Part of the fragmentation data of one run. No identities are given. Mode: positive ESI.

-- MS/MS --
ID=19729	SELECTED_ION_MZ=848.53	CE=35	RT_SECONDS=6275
#Ion m/z	Rel. Int.
250.947	66
295.103	50
319.065	50
337.091	103
373.358	86
389.264	27
416.463	28
420.397	29
463.794	24
465.411	37
505.151	134
516.395	48
520.336	117
549.201	144
553.354	33
583.623	26
615.666	68
638.106	24
639.497	40
677.515	41
681.187	41
699.165	277
711.615	24
725.587	99
727.213	93
734.612	48
743.224	80
781.581	32
785.849	52
787.412	30
791.494	162
799.742	50
812.941	39
816.510	40
825.570	86
831.291	1000

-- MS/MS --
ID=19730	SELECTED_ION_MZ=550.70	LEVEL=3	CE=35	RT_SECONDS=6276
#Ion m/z	Rel. Int.
152.684	156
176.085	108
280.226	259
295.350	97
298.385	982
316.238	131
317.625	195
327.275	166
478.397	127
533.290	75
534.656	1000
535.722	108

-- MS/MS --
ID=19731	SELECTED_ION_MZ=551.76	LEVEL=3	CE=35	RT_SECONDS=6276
#Ion m/z	Rel. Int.
198.975	159
294.352	385
298.654	903
299.486	926
326.887	324
377.570	189
533.477	596
534.736	790
535.579	1000

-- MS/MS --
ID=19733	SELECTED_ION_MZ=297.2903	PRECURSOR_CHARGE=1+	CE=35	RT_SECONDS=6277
#Ion m/z	Rel. Int.
153.031	50
196.961	207
210.972	59
212.829	54
221.224	23
226.904	126
239.279	147
253.232	43
261.251	88
279.198	1000

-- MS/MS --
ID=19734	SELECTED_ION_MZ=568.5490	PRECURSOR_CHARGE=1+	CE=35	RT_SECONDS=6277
#Ion m/z	Rel. Int.
210.176	16
295.092	27
314.351	13
330.327	114
364.210	12
461.336	26
505.485	17
506.564	18
520.232	47
524.052	17
537.419	11
538.706	21
550.696	1000
551.702	628
552.585	110

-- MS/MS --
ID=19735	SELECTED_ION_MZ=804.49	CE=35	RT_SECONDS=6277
#Ion m/z	Rel. Int.
299.039	90
358.941	76
366.930	66
371.305	41
401.401	35
414.885	53
462.226	103
480.451	87
530.492	62
546.393	61
551.272	26
593.972	46
625.423	77
637.363	103
659.796	68
683.237	133
694.497	71
699.397	42
700.568	41
719.457	26
755.469	71
773.034	105
785.784	55
787.292	1000

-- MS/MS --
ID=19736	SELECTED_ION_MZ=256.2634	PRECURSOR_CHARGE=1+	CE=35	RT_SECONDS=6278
#Ion m/z	Rel. Int.
80.960	71
81.983	59
85.925	114
87.909	1000
88.988	439
92.893	89
93.882	94
95.111	148
102.063	739
102.946	284
108.967	33
111.111	64
114.097	89
116.106	351
120.046	71
123.946	111
124.943	155
130.147	271
130.971	139
139.123	48
140.180	76
144.000	372
153.936	66
159.163	324
163.085	33
172.215	279
173.137	415
178.063	220
185.879	71
187.047	36
210.883	68
239.152	479
240.042	84

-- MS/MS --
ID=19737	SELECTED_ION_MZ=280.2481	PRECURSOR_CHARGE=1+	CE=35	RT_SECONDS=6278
#Ion m/z	Rel. Int.
216.108	12
223.191	12
231.223	19
245.262	24
249.046	1000
262.227	13

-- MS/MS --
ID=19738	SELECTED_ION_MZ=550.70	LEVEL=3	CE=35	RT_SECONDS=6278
#Ion m/z	Rel. Int.
168.497	24
182.990	112
198.211	42
225.112	42
267.508	56
296.402	73
298.269	1000
317.408	73
335.357	24
371.122	28
533.126	18
534.542	863
535.688	222

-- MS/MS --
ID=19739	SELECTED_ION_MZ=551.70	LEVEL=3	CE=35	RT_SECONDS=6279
#Ion m/z	Rel. Int.
271.403	280
297.374	73
298.459	632
299.439	847
314.560	67
316.098	96
411.817	119
489.414	230
502.237	95
534.411	1000
535.650	718
536.781	424

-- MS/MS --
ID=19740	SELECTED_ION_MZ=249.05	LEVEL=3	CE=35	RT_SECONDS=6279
#Ion m/z	Rel. Int.
100.776	232
114.789	549
116.844	100
135.221	74
172.868	1000
175.114	112

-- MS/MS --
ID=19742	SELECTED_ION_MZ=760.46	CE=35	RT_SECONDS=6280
#Ion m/z	Rel. Int.
225.086	43
270.989	26
279.338	53
285.782	36
295.150	41
351.268	83
353.029	38
373.240	92
375.235	33
397.306	52
417.260	28
428.397	29
443.203	42
445.807	31
447.449	32
461.537	27
468.483	68
492.465	30
497.459	26
533.264	37
543.514	118
574.341	35
609.534	29
615.448	57
639.323	202
660.141	57
681.102	35
686.838	71
693.580	71
699.914	30
714.983	55
727.601	37
741.308	57
742.560	330
743.323	1000
744.022	40

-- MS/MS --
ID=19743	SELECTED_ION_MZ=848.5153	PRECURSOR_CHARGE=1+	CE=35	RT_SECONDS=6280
#Ion m/z	Rel. Int.
251.245	63
327.091	43
339.231	41
365.243	67
369.898	31
414.812	43
423.383	42
427.441	103
467.257	47
480.496	51
506.676	24
522.078	95
549.146	33
593.197	53
685.585	16
727.405	102
744.490	16
781.829	26
786.378	48
787.622	28
790.302	67
798.767	79
816.998	168
829.946	33
831.449	1000

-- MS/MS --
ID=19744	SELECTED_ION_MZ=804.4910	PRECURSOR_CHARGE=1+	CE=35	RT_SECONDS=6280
#Ion m/z	Rel. Int.
311.294	29
335.305	24
339.374	25
367.348	30
373.119	27
397.092	53
403.255	43
416.841	31
419.097	47
447.207	61
462.816	19
464.145	31
470.976	58
489.161	25
523.226	20
559.283	28
567.152	26
588.326	46
630.429	53
634.471	36
637.443	33
641.428	24
655.572	96
683.202	78
713.940	55
715.617	51
742.072	20
746.008	22
755.255	53
759.132	28
769.596	59
771.358	64
773.664	165
785.383	39
786.508	143
787.440	1000

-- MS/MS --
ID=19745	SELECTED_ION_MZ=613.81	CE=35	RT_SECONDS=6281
#Ion m/z	Rel. Int.
207.101	49
237.226	67
242.124	126
267.988	59
290.100	71
296.745	110
297.925	119
300.327	122
309.175	121
339.893	57
357.201	119
376.672	67
392.078	78
418.330	58
428.677	95
479.038	190
501.613	96
503.586	161
506.414	58
509.487	120
522.968	58
526.348	66
543.367	93
546.223	266
555.407	53
559.898	56
564.116	634
565.371	80
568.061	352
576.553	190
577.613	172
582.362	941
586.402	68
595.614	772
596.417	1000
597.306	78

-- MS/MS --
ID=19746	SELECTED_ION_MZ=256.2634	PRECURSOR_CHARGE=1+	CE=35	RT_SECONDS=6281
#Ion m/z	Rel. Int.
75.006	68
81.065	94
83.071	135
85.084	79
86.029	46
87.902	1000
88.976	289
92.095	60
100.872	85
102.042	635
102.985	210
116.042	447
117.117	122
121.031	31
130.073	177
131.021	401
135.097	65
136.013	96
141.010	85
142.076	107
158.160	226
159.166	163
163.940	30
173.168	351
187.185	486
196.071	34
199.041	75
210.929	90
213.272	102
215.027	182
219.019	73
223.205	53
226.179	65
239.176	411
240.171	111
242.217	67

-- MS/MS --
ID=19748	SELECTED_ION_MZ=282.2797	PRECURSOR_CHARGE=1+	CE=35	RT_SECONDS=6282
#Ion m/z	Rel. Int.
95.031	11
99.975	12
109.116	20
110.906	53
111.996	21
124.959	10
128.024	21
135.020	33
137.181	41
142.143	23
149.092	49
153.096	28
163.149	61
165.127	31
167.161	44
177.156	57
181.179	33
184.188	28
195.195	17
198.098	28
205.086	18
206.130	19
212.218	47
226.153	15
247.196	745
251.138	44
265.157	1000

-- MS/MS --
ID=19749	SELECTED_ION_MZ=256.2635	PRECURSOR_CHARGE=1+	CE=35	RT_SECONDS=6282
#Ion m/z	Rel. Int.
81.114	59
83.062	85
87.958	1000
88.862	400
90.895	55
96.900	44
100.125	151
100.943	135
102.964	157
107.075	197
117.062	298
122.030	33
126.076	291
130.070	260
135.087	206
143.948	33
144.980	62
153.911	119
159.111	189
163.064	47
172.186	48
173.101	44
186.172	200
214.269	193
229.193	148
238.063	132
239.123	525

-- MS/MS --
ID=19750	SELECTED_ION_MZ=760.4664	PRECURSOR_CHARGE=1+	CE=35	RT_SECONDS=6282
#Ion m/z	Rel. Int.
297.368	39
312.749	24
313.903	44
316.200	120
373.265	76
375.375	26
415.446	21
417.356	41
463.341	21
476.423	34
481.177	44
485.083	11
551.689	53
567.221	122
611.324	31
627.755	18
639.495	66
646.389	14
655.070	63
656.248	54
683.081	23
685.626	26
728.454	50
729.796	65
741.634	102
743.345	1000

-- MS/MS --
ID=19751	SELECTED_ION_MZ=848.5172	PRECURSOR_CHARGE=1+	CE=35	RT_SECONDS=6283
#Ion m/z	Rel. Int.
265.065	46
269.292	33
274.168	175
309.270	29
353.281	86
401.202	35
404.432	40
409.390	26
416.964	79
489.337	108
507.282	67
517.262	54
547.633	34
567.251	66
568.857	36
577.518	33
591.794	30
623.631	47
637.475	32
727.222	348
727.942	40
756.798	37
764.487	71
770.817	210
772.162	38
781.639	44
787.345	99
788.042	31
789.129	30
798.450	173
803.245	46
811.751	69
812.911	81
816.410	103
817.032	45
831.355	1000

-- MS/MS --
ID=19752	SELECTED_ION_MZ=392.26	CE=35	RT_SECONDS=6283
#Ion m/z	Rel. Int.
133.094	71
142.989	135
149.177	138
150.116	55
151.038	201
161.129	80
166.175	63
168.036	60
207.217	146
220.055	120
229.974	82
233.250	117
241.020	99
243.085	62
250.001	110
261.325	245
271.075	75
280.217	137
288.350	48
289.179	127
291.304	65
292.151	94
293.224	84
299.064	165
304.094	157
324.979	1000
326.909	125
328.923	284
333.169	49
341.084	71
342.819	994
347.769	282
357.021	49
361.022	792
374.100	947
375.342	659

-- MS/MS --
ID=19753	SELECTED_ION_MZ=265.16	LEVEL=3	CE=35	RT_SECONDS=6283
#Ion m/z	Rel. Int.
82.949	90
90.887	73
93.069	42
99.216	34
106.833	34
108.993	93
121.258	51
134.815	198
138.947	99
154.985	61
163.029	136
165.119	33
190.981	86
240.307	73
247.201	1000
247.808	58

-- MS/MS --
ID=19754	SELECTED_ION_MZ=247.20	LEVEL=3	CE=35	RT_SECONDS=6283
#Ion m/z	Rel. Int.
79.115	50
94.989	259
109.074	149
120.868	684
123.188	265
134.927	303
149.321	204
163.069	795
165.281	362
177.105	1000
190.989	112
205.199	79
209.804	56

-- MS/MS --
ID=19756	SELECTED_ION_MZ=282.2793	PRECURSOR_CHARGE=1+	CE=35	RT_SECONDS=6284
#Ion m/z	Rel. Int.
97.033	24
108.896	10
110.882	23
121.098	31
123.074	14
125.018	16
128.046	35
135.157	56
139.004	22
142.084	12
149.008	47
151.148	26
153.127	23
163.209	45
165.111	29
170.081	21
177.032	30
184.078	13
191.157	24
206.118	11
207.114	14
212.265	28
226.134	84
247.243	897
251.097	56
265.334	1000

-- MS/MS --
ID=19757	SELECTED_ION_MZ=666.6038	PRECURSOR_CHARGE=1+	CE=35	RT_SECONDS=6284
#Ion m/z	Rel. Int.
227.048	286
251.156	314
297.222	141
312.985	208
324.404	120
335.205	843
365.867	132
379.105	324
429.198	219
439.366	149
450.458	120
460.431	172
465.258	183
478.472	165
480.408	190
492.860	138
545.677	229
553.219	350
554.576	228
565.218	135
573.405	180
578.506	113
579.814	351
585.820	506
603.247	296
606.933	121
610.588	150
617.428	585
622.176	196
622.833	179
623.882	282
631.407	320
634.947	1000
635.615	895
648.714	575
649.539	356

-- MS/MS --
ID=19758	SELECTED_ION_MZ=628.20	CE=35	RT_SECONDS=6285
#Ion m/z	Rel. Int.
191.142	31
223.155	67
235.247	36
309.271	30
314.981	46
329.078	31
355.228	120
371.155	44
402.963	55
406.420	32
417.072	30
430.102	35
444.996	43
449.103	76
461.402	47
465.068	42
476.876	77
490.218	33
501.665	35
507.035	97
509.308	39
509.985	51
523.187	144
551.392	66
561.333	93
563.617	36
568.406	74
569.607	62
578.212	94
579.376	149
592.706	62
596.668	89
609.043	50
609.947	222
611.198	1000
611.878	43

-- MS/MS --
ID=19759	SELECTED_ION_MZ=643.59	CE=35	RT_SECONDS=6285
#Ion m/z	Rel. Int.
207.092	62
247.722	229
248.919	45
280.967	70
285.778	161
286.962	64
287.994	112
313.083	45
332.096	141
355.010	237
356.246	510
359.010	95
371.070	472
371.960	1000
376.176	186
391.213	57
392.366	53
433.174	73
444.359	49
446.468	396
465.460	198
478.776	77
482.543	104
492.263	41
507.151	117
508.198	117
513.395	41
515.916	91
530.731	75
538.013	90
566.308	144
567.372	104
594.281	284
599.994	96
607.856	220
626.241	303

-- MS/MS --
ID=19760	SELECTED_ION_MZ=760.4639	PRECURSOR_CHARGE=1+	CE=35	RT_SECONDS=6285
#Ion m/z	Rel. Int.
242.107	30
251.135	24
265.270	61
283.119	34
286.909	75
313.168	78
325.348	42
327.213	52
373.322	48
374.981	42
401.415	35
423.847	36
424.688	26
456.424	28
461.331	53
493.814	47
503.412	58
505.047	24
507.013	61
510.332	23
523.785	29
535.303	101
551.224	58
598.241	34
635.496	42
637.088	27
639.015	206
645.482	32
655.532	33
699.217	124
700.825	37
714.827	26
724.841	28
742.093	149
743.290	1000
744.020	30

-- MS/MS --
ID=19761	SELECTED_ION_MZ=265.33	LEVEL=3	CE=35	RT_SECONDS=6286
#Ion m/z	Rel. Int.
78.889	13
81.099	25
83.063	19
94.807	55
97.006	44
101.014	13
107.049	11
109.098	65
111.012	25
122.928	49
125.011	15
135.112	66
138.950	14
149.170	54
150.974	13
155.031	31
163.203	61
165.156	112
177.262	108
191.037	45
193.234	17
209.196	35
247.274	1000

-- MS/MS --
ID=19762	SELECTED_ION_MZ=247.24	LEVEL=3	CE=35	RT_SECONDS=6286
#Ion m/z	Rel. Int.
80.888	143
82.842	30
84.971	32
94.851	78
106.825	140
111.030	135
121.140	204
123.161	209
135.013	675
137.061	382
149.042	751
152.748	48
163.072	400
165.050	228
177.167	1000
179.056	96
191.104	432
205.170	254

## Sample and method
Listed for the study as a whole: food metagenome, blank sample
Mass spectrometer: LTQ-FT (Thermo Fisher Scientific)
Sample: organism: food metagenome; food: Lactic acid bacteria beverages
Study: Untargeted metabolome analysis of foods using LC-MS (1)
